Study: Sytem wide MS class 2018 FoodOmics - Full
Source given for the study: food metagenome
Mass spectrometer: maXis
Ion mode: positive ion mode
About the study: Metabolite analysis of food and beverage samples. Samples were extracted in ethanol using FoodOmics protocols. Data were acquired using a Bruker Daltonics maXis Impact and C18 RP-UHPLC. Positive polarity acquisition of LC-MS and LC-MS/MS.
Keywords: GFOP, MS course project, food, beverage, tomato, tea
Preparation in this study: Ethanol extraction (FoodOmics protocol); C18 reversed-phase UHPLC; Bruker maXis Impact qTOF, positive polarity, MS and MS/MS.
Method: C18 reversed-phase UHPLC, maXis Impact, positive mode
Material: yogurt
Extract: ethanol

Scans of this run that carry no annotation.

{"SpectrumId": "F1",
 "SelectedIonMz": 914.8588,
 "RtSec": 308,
 "mz": [583.338,475.234,653.378,227.109,453.257,340.170,326.178,638.365,455.276,584.342,654.381,342.191,476.237,249.132],
 "ab": [9999,9940,8412,7240,5912,5156,5126,3896,3659,3293,2993,2859,2590,2464]}

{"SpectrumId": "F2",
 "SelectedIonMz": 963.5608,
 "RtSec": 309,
 "mz": [231.177,136.079,245.120,299.215,197.134,169.139,929.022,583.337,183.154,798.442,928.522,441.316,872.473,871.975],
 "ab": [9999,9677,9091,7807,7714,7436,7123,5942,5888,5815,5488,5473,5219,5112]}

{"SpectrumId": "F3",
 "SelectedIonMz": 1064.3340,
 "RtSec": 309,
 "mz": [341.190,244.135,342.194,173.133,201.127,302.177,395.239,488.263,245.138,526.281,147.080,120.085,284.168,673.352],
 "ab": [9999,2888,1920,1028,810,686,592,540,532,489,455,451,401,327]}

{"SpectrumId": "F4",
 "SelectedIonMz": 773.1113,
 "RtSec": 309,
 "mz": [200.143,583.335,227.108,455.277,342.189,638.365,475.234,228.140,584.338,150.062,326.178,249.132,199.113,472.301],
 "ab": [9999,9672,6747,4636,4565,4140,4052,3676,3571,3254,2986,2756,2617,2597]}

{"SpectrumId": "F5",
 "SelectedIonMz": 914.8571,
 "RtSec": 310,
 "mz": [583.337,475.233,227.107,653.377,340.170,453.256,326.179,455.277,584.341,638.365,199.111,476.236,342.189,226.124],
 "ab": [9999,8412,7968,7602,5502,5268,5170,3913,3742,3127,3056,2920,2685,2378]}

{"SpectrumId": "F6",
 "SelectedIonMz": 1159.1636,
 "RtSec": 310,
 "mz": [475.233,1057.561,583.337,227.108,326.179,1058.564,476.236,1032.635,1059.565,584.338,638.365,865.496,603.292,455.276],
 "ab": [9999,6059,4802,3933,3364,3215,2668,1937,1847,1527,1356,1267,1156,1074]}

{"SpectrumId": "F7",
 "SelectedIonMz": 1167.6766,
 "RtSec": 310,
 "mz": [475.233,1057.562,326.179,227.108,1058.566,583.335,1056.087,1056.589,476.235,1057.090,1032.629,1059.565,638.369,200.144],
 "ab": [9999,5483,3628,3481,3178,3088,2751,2715,2336,1793,1660,1385,1261,1159]}

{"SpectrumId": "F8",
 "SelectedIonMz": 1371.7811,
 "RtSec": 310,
 "mz": [583.336,475.232,1057.564,326.178,227.107,653.375,1058.567,584.339,1032.636,532.253,908.506,1033.627,638.363,455.273],
 "ab": [9999,9960,7695,6899,5576,5327,4277,3537,3191,2888,2666,2629,2253,2209]}

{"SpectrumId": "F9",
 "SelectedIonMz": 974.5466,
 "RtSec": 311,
 "mz": [365.200,392.201,478.291,120.084,410.212,323.177,491.272,840.505,969.869,475.232,199.114,509.278,583.335,332.227],
 "ab": [9999,8891,5429,4653,4340,3425,3332,3203,2585,2401,2342,2116,2110,2106]}

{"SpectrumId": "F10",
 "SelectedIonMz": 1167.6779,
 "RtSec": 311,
 "mz": [475.233,1057.568,227.107,583.335,326.177,1058.562,1056.583,476.236,1056.088,1057.090,1032.632,200.145,865.491,638.361],
 "ab": [9999,5864,4748,3740,3623,2780,2771,2717,2206,1647,1534,1348,1341,1285]}

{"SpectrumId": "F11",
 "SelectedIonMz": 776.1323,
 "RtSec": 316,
 "mz": [332.203,219.117,191.122,231.175,445.289,86.100,120.084,136.079,292.136,333.206,183.152,421.181,608.355,169.138],
 "ab": [9999,9765,4836,3852,3037,2981,2519,2466,2058,1958,1610,1431,1429,1411]}

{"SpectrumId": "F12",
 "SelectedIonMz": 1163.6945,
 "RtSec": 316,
 "mz": [332.203,1163.694,445.288,865.461,219.117,441.315,608.355,1151.715,333.205,866.466,736.416,421.180,1152.718,446.292],
 "ab": [9999,5454,4794,4606,4311,3115,2519,2514,2102,2014,1971,1422,1409,1316]}

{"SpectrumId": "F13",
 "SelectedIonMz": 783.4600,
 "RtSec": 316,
 "mz": [219.117,332.203,191.122,231.174,86.099,120.084,445.291,333.207,292.134,136.077,183.153,608.357,169.136,211.147],
 "ab": [9999,9560,6869,5229,4113,3186,3100,3003,1964,1887,1553,1463,1395,1291]}

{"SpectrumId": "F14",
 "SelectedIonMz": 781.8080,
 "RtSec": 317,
 "mz": [219.117,332.203,191.122,231.174,120.083,86.099,445.290,333.207,292.136,136.079,220.120,211.148,183.151,441.316],
 "ab": [9999,8617,6342,4499,3264,2920,2324,1750,1697,1570,1517,1390,1360,1017]}

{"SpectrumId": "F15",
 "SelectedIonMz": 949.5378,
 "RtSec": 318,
 "mz": [245.118,583.335,827.445,300.198,340.168,455.274,201.128,584.337,342.187,638.362,246.121,453.254,828.447,463.262],
 "ab": [9999,4672,2688,2081,1792,1784,1532,1506,1468,1448,1362,1295,1261,885]}

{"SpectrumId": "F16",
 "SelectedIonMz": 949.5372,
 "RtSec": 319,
 "mz": [245.118,583.333,827.443,300.197,340.167,455.273,638.357,584.337,342.187,201.126,453.253,246.121,828.447,365.226],
 "ab": [9999,3776,2303,1979,1885,1666,1506,1479,1363,1289,1240,1176,1020,961]}

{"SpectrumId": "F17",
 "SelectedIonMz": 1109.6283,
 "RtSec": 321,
 "mz": [360.197,361.199,263.143,340.167,1032.622,475.228,453.254,638.365,300.197,1033.632,264.147,583.332,933.552,197.133],
 "ab": [9999,2218,2126,1543,1487,915,912,896,880,842,833,757,742,732]}

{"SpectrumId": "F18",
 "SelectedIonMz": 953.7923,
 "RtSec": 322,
 "mz": [245.118,173.132,201.127,583.335,392.200,340.167,300.196,120.083,323.176,302.177,410.209,219.137,395.233,491.267],
 "ab": [9999,9828,7118,4694,4433,3916,3774,3193,3144,3066,2768,2541,2536,2536]}

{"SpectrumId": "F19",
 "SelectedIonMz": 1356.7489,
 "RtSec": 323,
 "mz": [583.332,638.359,1032.614,718.353,326.176,1300.681,1301.676,1033.622,227.105,613.308,871.486,455.273,584.332,908.499],
 "ab": [9999,6894,5639,5224,5180,4904,3945,2939,2861,2846,2751,2634,2452,2452]}

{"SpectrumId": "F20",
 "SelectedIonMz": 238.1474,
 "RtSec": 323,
 "mz": [178.125,136.115,148.078,238.147,109.067,108.083,119.088,149.085,179.130,91.056,121.089,120.087,150.124,162.096],
 "ab": [9999,2422,1572,1052,738,645,531,481,465,289,276,271,271,268]}

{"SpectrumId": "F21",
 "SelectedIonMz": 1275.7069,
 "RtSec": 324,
 "mz": [475.228,583.332,326.176,227.107,638.359,1032.618,1057.550,584.334,476.232,455.273,1058.553,340.167,1033.629,933.552],
 "ab": [9999,8964,5497,4597,3894,3352,3269,2942,2496,2275,2223,1733,1670,1648]}

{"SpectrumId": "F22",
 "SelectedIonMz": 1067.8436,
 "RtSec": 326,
 "mz": [583.331,300.196,1032.626,340.165,638.360,201.126,1033.626,453.251,326.176,227.106,933.552,226.122,968.533,463.262],
 "ab": [9999,9281,8954,7734,5829,5527,5512,5371,5107,4221,3901,3874,3757,3725]}

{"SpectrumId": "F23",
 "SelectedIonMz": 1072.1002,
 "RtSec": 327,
 "mz": [300.196,340.168,1032.621,583.334,201.126,1033.625,638.358,326.177,227.107,463.262,453.252,968.534,455.267,584.331],
 "ab": [9999,9345,8256,7939,7592,5590,5209,4890,4831,4797,4777,4062,3610,3584]}

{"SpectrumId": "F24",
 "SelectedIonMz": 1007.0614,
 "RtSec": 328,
 "mz": [583.330,475.228,227.106,340.166,300.195,326.175,201.126,638.359,453.251,455.270,584.334,199.111,476.230,933.549],
 "ab": [9999,9799,7118,5566,5449,4838,3969,3872,3576,3237,3130,2983,2690,2639]}

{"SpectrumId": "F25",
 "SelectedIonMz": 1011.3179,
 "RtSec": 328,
 "mz": [475.229,583.332,227.106,300.196,201.126,340.167,326.175,455.269,453.252,638.357,584.334,476.229,249.129,199.110],
 "ab": [9999,9218,8217,7729,6240,5732,5488,4545,4543,4084,3874,3259,3100,2888]}

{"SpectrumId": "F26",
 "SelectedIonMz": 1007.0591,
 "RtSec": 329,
 "mz": [583.331,475.229,227.106,300.195,326.176,340.165,201.125,453.252,365.224,638.358,342.188,199.110,584.331,933.547],
 "ab": [9999,9477,7665,7070,5615,5317,4709,4375,3769,3742,3725,3383,3271,3266]}

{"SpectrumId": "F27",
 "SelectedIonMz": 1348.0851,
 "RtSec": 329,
 "mz": [475.227,583.330,1057.549,227.105,326.175,638.358,455.271,476.230,1032.620,1058.552,584.333,300.194,457.272,707.382],
 "ab": [9999,6469,4563,3444,3186,2710,2254,2241,2158,1997,1922,1775,1761,1460]}

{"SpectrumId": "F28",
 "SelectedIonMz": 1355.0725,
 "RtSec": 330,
 "mz": [475.226,583.331,1057.551,326.175,476.229,227.104,300.196,638.363,1058.547,584.336,201.126,1032.623,463.258,249.128],
 "ab": [9999,4265,3994,3576,3515,2719,2605,2595,2575,1872,1791,1758,1667,1533]}

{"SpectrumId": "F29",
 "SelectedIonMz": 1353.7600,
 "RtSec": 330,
 "mz": [475.228,583.332,227.105,326.174,300.195,1057.559,457.271,476.230,455.270,584.334,340.165,638.357,1056.573,463.261],
 "ab": [9999,5556,5224,4565,4394,4126,3906,3181,2441,2193,2023,2023,1857,1754]}

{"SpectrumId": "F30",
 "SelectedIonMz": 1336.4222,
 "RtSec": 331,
 "mz": [457.270,583.328,326.174,1039.594,227.105,584.333,1032.617,638.357,1040.597,458.274,455.270,300.194,585.329,342.186],
 "ab": [9999,7411,4484,4384,3796,2800,2766,2619,2505,2452,1686,1629,1398,1376]}
